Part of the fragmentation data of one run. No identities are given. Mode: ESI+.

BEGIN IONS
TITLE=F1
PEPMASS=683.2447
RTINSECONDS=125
195.0361 100
683.2433 60
116.9687 10
END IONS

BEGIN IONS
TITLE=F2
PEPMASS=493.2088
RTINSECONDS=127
433.1534 100
377.0916 44
321.0303 23
335.1765 21
271.2057 10
223.0499 9
279.1131 9
215.1445 6
159.0787 4
END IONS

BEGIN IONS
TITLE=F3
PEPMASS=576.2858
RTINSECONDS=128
576.2939 100
433.1502 46
88.0770 26
433.1664 19
489.2213 11
377.0948 9
558.4547 9
377.1158 6
516.2451 4
456.0977 2
END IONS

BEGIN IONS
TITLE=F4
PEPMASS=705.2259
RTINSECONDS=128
705.2270 100
511.1983 90
217.0183 42
455.1353 29
END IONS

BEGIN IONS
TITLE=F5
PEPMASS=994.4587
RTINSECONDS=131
489.2166 100
433.1564 42
977.4147 29
994.4590 24
934.4701 16
506.2454 15
377.1036 15
934.3881 14
921.3580 13
976.3929 11
END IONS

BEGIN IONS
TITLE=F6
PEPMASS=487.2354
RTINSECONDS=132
427.0110 100
324.9071 31
232.9821 30
487.2401 14
235.1145 14
398.3448 13
148.8896 10
445.0159 7
366.9580 7
217.1006 6
END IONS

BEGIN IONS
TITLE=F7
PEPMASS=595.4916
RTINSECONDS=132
401.1917 100
577.4773 67
595.4865 51
559.4777 40
535.3632 19
435.3406 18
405.3682 16
535.1766 14
535.3026 14
535.2563 12
END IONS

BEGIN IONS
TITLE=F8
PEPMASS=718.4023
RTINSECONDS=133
524.3685 100
184.0731 39
718.4029 23
677.3604 5
658.4188 5
506.3667 5
617.4375 4
END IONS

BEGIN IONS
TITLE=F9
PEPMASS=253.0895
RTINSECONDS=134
195.0350 100
116.9683 82
59.0638 42
253.0909 10
134.9782 7
114.9526 5
END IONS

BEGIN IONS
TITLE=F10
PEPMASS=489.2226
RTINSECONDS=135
489.2243 100
232.9834 45
294.9934 13
148.8882 9
146.8672 8
429.0091 7
295.1869 6
377.0904 5
250.9975 4
426.9955 3
END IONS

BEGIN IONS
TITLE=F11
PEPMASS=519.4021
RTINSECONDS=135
519.3976 100
460.2433 21
501.3817 16
377.2671 16
501.3988 13
459.3071 13
483.3857 11
439.2163 10
459.1908 8
478.1925 5
END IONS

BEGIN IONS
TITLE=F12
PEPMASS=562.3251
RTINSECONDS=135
562.3279 100
503.2561 30
162.9564 10
521.2526 7
461.1470 4
441.2007 3
184.0676 2
306.0092 2
104.1088 2
END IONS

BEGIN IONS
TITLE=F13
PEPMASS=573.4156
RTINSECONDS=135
573.4175 100
453.1883 41
513.3227 22
195.0357 9
471.1945 9
513.2225 7
449.2085 4
315.9811 3
513.1235 3
453.2194 3
END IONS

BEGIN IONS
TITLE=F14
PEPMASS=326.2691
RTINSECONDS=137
308.2587 100
282.2838 41
264.2684 20
95.0835 12
132.1086 9
117.0946 4
END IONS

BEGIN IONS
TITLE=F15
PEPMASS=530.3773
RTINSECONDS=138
489.2223 100
530.3771 43
232.9829 38
471.3063 31
427.2915 9
489.3263 8
341.3048 7
507.2270 6
148.8882 5
387.1221 5
END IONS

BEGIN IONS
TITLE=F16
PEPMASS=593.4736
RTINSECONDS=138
593.4680 100
552.4331 19
473.2457 13
295.1920 11
575.4680 11
296.2061 11
535.3999 9
576.4713 9
558.4664 8
557.4668 6
END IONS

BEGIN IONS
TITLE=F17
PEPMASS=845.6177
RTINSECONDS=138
845.6235 100
651.4394 15
785.4090 11
783.4167 11
827.5182 6
650.4464 4
587.1968 4
651.3493 3
785.4369 2
546.3439 2
END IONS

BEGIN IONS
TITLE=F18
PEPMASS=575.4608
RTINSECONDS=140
557.4583 100
411.1719 29
488.2920 23
539.4393 23
515.3466 16
319.2625 15
453.2177 15
469.3896 12
455.1846 12
515.2327 12
END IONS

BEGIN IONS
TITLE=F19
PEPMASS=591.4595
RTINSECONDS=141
591.4625 100
573.4575 13
546.3439 10
574.4637 8
419.3510 7
447.3538 6
527.4511 5
490.2376 5
555.4409 4
574.4191 4
END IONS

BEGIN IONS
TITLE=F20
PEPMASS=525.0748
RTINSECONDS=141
184.0732 100
506.3635 50
104.1076 15
507.3629 13
124.9992 9
341.3083 7
86.0989 5
522.7118 5
258.1095 4
447.2853 4
END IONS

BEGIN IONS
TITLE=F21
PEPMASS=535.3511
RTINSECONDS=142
535.3565 100
506.3594 34
490.3215 15
184.0645 8
341.3065 7
524.3738 7
104.1090 6
370.3584 5
244.9438 5
365.2064 4
END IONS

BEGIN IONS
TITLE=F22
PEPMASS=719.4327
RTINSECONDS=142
525.3741 100
524.3693 24
184.0732 7
507.3622 5
END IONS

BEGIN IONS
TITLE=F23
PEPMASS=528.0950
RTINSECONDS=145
184.0728 100
524.3651 27
124.9972 20
427.0086 17
186.0752 16
185.0771 15
86.0975 14
104.1105 11
341.3031 11
509.3690 8
END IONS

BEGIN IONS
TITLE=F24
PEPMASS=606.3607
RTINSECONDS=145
606.3615 100
546.3530 39
217.0192 17
412.0522 16
487.2771 14
411.0476 12
104.1083 12
218.0201 11
322.2189 9
548.3684 6
END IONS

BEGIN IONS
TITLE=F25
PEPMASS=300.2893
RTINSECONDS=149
300.2936 100
259.0644 40
255.1176 39
282.2828 22
265.1837 5
247.1697 5
END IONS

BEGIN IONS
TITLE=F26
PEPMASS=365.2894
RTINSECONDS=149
305.2325 100
324.2149 35
323.2455 34
303.2175 17
251.0972 15
203.0549 5
END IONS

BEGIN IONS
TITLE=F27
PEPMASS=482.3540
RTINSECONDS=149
341.3065 100
464.3123 30
310.3128 9
421.2712 7
464.3365 5
END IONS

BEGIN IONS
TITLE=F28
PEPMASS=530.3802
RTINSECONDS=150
530.3785 100
471.3065 58
489.1894 23
104.1093 9
347.3166 7
321.2171 6
427.2870 5
161.0134 5
471.2776 5
489.2134 4
END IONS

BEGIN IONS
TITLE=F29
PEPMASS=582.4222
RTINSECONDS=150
524.3711 100
582.4154 21
184.0736 14
547.3542 6
END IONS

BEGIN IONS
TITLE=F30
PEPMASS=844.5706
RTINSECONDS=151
844.5749 100
650.4395 12
184.0754 8
562.3156 5
506.2875 4
104.1082 3
826.5300 2
447.2187 1
506.3113 1
END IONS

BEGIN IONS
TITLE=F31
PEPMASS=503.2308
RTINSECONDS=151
377.0907 100
321.0283 67
433.1579 48
503.2328 45
147.0209 25
442.9698 21
195.0381 14
57.0727 6
END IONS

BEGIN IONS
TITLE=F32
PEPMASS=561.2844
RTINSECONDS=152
561.2838 100
520.2655 16
544.2190 12
479.1990 11
59.0647 7
459.2051 4
459.2239 3
END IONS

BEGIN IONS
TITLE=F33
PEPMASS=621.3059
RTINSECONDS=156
621.3139 100
603.0325 29
427.0037 27
565.2372 10
233.0005 8
324.9196 7
324.8942 5
217.0207 4
232.9834 4
353.1835 3
END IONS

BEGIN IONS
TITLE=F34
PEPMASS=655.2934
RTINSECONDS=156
638.3079 100
582.2458 41
526.1829 10
581.2422 8
637.3036 5
525.1804 4
END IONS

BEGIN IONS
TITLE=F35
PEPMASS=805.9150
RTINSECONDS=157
805.9179 100
637.3049 94
797.4055 75
581.2444 45
656.2801 23
525.1818 8
665.2872 8
656.3057 8
769.3750 6
654.3420 4
END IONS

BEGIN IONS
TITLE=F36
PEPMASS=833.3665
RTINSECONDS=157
195.0359 100
196.0385 30
116.9682 9
197.0407 7
END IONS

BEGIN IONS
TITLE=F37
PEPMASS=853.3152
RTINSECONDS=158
853.3114 100
659.2852 64
217.0178 33
END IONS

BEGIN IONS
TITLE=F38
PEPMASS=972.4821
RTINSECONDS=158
637.3042 100
654.3298 28
972.4803 21
581.2407 14
END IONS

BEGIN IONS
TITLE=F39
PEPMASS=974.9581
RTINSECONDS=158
637.3022 100
974.9513 73
659.2851 69
581.2393 16
654.3291 14
639.3111 5
END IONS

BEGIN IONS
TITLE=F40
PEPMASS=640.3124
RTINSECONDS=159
640.3131 100
584.2536 46
583.2542 22
528.1894 14
527.1814 10
396.1010 4
339.0248 4
395.0922 4
340.0297 2
338.0290 2
END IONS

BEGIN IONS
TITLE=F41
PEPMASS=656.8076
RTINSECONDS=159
639.3094 100
637.3026 65
583.2520 39
581.2399 25
656.8120 11
525.1795 9
527.1805 9
582.2462 8
654.3290 7
393.0880 7
END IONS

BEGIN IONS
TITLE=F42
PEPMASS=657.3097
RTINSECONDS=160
640.3119 100
637.3057 27
584.2477 22
638.3065 21
639.3098 16
583.2516 13
581.2421 8
528.1882 8
582.2416 7
527.1899 4
END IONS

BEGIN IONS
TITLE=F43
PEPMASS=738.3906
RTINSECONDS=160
738.3911 100
637.3021 79
581.2407 32
102.0928 10
525.1802 6
659.2832 5
END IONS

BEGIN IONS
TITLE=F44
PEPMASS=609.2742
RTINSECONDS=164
609.2771 100
415.2059 80
361.0934 15
193.1212 9
415.1842 7
549.0839 5
549.1995 5
END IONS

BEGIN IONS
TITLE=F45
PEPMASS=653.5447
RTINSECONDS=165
653.5405 100
219.1718 23
524.2700 18
636.4072 11
59.0873 3
59.0665 2
END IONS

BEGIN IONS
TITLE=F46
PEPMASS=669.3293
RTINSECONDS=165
613.2672 100
618.0197 59
313.1180 18
557.1953 16
181.0256 14
339.8793 12
581.2556 8
440.9696 7
END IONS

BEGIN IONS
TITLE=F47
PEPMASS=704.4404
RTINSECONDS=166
704.4428 100
184.0741 31
510.2997 25
510.3940 19
268.0915 4
702.2803 4
644.2977 4
644.3210 3
207.0544 2
END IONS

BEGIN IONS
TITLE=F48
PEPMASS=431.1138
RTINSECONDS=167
237.0819 100
195.0358 65
116.9685 22
431.1139 9
134.9777 5
END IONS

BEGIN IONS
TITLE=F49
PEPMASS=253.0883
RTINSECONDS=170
195.0350 100
116.9688 79
59.0643 37
134.9775 7
253.0906 6
114.9508 5
END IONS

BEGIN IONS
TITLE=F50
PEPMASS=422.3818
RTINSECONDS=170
319.2852 100
405.3530 73
422.3789 31
405.3673 24
321.2156 22
151.0943 17
195.0310 13
57.0780 7
362.1647 6
END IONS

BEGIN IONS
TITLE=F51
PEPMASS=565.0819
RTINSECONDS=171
371.0537 100
195.0357 29
329.0060 14
310.9977 8
565.0837 8
268.9511 4
END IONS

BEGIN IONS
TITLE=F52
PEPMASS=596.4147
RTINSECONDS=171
596.4202 100
403.3560 94
543.3723 57
137.0613 28
402.1991 25
401.2011 25
402.1765 7
END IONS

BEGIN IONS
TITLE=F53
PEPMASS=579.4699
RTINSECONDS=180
561.4864 100
543.4820 25
59.0630 20
385.2145 12
279.2358 10
525.4725 9
185.1164 8
377.3727 7
195.0397 7
337.2042 7
END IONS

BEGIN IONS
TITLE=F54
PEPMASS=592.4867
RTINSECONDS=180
575.4700 100
557.4538 62
416.3645 45
592.4862 44
539.4512 27
461.3689 19
403.3486 18
279.2275 18
387.3629 17
491.3413 9
END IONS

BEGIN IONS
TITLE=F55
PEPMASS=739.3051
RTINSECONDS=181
739.3021 100
435.1735 56
195.0352 55
545.2736 24
116.9689 5
183.0401 4
521.3352 4
END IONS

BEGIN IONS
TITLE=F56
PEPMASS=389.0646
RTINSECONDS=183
195.0350 100
116.9684 35
371.0532 18
134.9784 5
389.0630 5
END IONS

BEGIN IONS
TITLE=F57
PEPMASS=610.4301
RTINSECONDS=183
610.4268 100
417.3700 59
557.3812 26
151.0749 25
550.2369 8
482.3653 7
433.3756 7
141.0167 6
441.3880 3
175.0727 3
END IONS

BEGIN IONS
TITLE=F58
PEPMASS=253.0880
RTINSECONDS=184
195.0358 100
116.9685 91
59.0640 50
253.0878 13
134.9789 8
152.9895 4
END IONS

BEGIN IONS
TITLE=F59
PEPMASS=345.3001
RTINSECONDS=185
327.2900 100
253.2687 20
116.9652 7
END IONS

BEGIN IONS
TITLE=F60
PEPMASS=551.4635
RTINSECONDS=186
551.4612 100
533.4576 71
497.4542 23
403.3567 21
189.1601 7
END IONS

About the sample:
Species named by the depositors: Homo sapiens/Rattus norvegicus
Method: QTOF positive mode
Study: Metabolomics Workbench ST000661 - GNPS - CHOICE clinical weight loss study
